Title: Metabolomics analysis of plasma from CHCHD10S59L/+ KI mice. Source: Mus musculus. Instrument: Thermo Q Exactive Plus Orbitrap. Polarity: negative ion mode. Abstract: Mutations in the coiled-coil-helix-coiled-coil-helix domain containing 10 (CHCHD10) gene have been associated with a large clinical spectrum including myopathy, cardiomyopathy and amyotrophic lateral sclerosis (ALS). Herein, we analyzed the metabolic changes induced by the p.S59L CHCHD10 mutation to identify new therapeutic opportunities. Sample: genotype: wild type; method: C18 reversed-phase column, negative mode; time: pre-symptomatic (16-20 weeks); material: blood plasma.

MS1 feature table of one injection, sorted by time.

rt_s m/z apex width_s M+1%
466 192.066 1.2e6 4 10
467 230.997 2.7e5 8 12
467 244.119 2.3e5 10 -
468 233.103 2.3e5 11 -
468 171.066 1.9e5 10 -
470 212.093 4.6e5 5 14
470 258.135 5.0e5 3 14
471 261.008 2.1e5 5 -
472 412.175 2.6e5 3 19
473 118.926 3.1e5 3 -
474 226.070 3.1e5 4 11
474 174.986 2.0e5 8 -
474 118.926 2.8e5 2 -
475 290.035 1.2e6 4 -
475 118.926 2.7e5 2 -
476 226.108 1.0e6 3 13
477 319.113 8.7e5 4 19
477 135.044 7.6e5 4 8
478 241.119 4.2e5 3 14
478 146.960 3.8e5 12 -
479 283.083 2.1e5 3 -
480 260.151 3.9e5 3 14
480 203.092 3.6e5 9 -
481 118.926 3.0e5 6 -
481 131.070 6.4e5 15 8
481 185.081 4.2e5 9 -
481 190.050 2.8e5 3 10
482 213.077 3.9e5 5 -
482 109.065 2.1e5 4 -
483 250.112 6.9e5 4 14
483 223.181 6.7e5 63 -
483 233.103 3.5e5 6 -
483 287.162 8.9e5 3 15
484 102.956 8.3e5 34 -
484 104.953 2.4e5 40 -
484 113.988 2.2e5 76 -
485 276.157 5.2e5 5 -
485 144.923 1.0e6 2 -
485 118.926 2.9e5 3 -
485 280.144 6.4e5 5 13
